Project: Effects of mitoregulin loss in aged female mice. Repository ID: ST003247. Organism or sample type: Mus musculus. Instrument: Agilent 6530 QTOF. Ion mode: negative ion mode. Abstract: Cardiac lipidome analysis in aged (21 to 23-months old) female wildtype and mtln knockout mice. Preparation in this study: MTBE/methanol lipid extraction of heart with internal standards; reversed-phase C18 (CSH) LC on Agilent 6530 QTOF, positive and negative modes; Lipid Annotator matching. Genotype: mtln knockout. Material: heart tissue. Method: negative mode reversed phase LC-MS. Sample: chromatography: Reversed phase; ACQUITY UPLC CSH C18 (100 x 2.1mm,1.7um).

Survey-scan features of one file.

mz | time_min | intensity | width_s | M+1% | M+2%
195.8 | 0.73 | 5.3e3 | 3 | - | -
199.8 | 0.73 | 2.9e3 | 3 | - | -
197.8 | 0.74 | 6.2e3 | 4 | - | -
160.8 | 0.74 | 1.4e3 | 3 | - | -
162.8 | 0.74 | 1.0e3 | 3 | - | -
330.0 | 0.74 | 6.5e2 | 3 | - | -
371.0 | 0.75 | 6.1e2 | 3 | - | -
228.1 | 0.76 | 2.0e3 | 5 | - | -
302.1 | 0.76 | 1.9e3 | 4 | - | -
279.0 | 0.76 | 1.5e3 | 4 | - | -
215.0 | 0.76 | 1.4e3 | 4 | - | -
218.1 | 0.76 | 1.2e3 | 14 | - | -
113.0 | 0.77 | 1.8e4 | 10 | 2 | -
380.1 | 0.77 | 1.8e3 | 4 | - | -
368.1 | 0.77 | 1.1e3 | 4 | - | -
293.0 | 0.77 | 8.3e2 | 6 | - | -
304.1 | 0.77 | 8.2e2 | 4 | - | -
391.1 | 0.77 | 6.2e2 | 5 | - | -
124.0 | 0.79 | 3.4e4 | 9 | 3 | 5
211.0 | 0.79 | 2.8e3 | 9 | 14 | 14
277.1 | 0.79 | 9.5e2 | 6 | - | -
267.1 | 0.79 | 9.0e2 | 11 | - | -
243.1 | 0.79 | 8.7e2 | 11 | - | -
333.1 | 0.79 | 6.2e2 | 15 | - | -
130.1 | 0.80 | 7.4e3 | 9 | 7 | -
145.1 | 0.80 | 4.3e3 | 9 | 8 | -
312.1 | 0.80 | 2.8e3 | 9 | 17 | -
198.0 | 0.80 | 1.5e3 | 7 | - | -
192.0 | 0.80 | 8.1e2 | 6 | - | -
205.0 | 0.80 | 6.6e2 | 22 | - | -
356.1 | 0.81 | 3.2e3 | 7 | 16 | -
134.0 | 0.81 | 2.1e3 | 9 | - | -
269.1 | 0.81 | 1.6e3 | 9 | - | -
129.0 | 0.81 | 1.6e3 | 7 | - | -
214.0 | 0.81 | 9.1e2 | 7 | - | -
342.1 | 0.81 | 7.0e2 | 9 | - | -
266.1 | 0.81 | 6.1e2 | 7 | - | -
169.0 | 0.82 | 2.0e3 | 11 | - | -
179.0 | 0.82 | 1.7e3 | 12 | - | -
213.0 | 0.82 | 1.1e3 | 11 | - | -
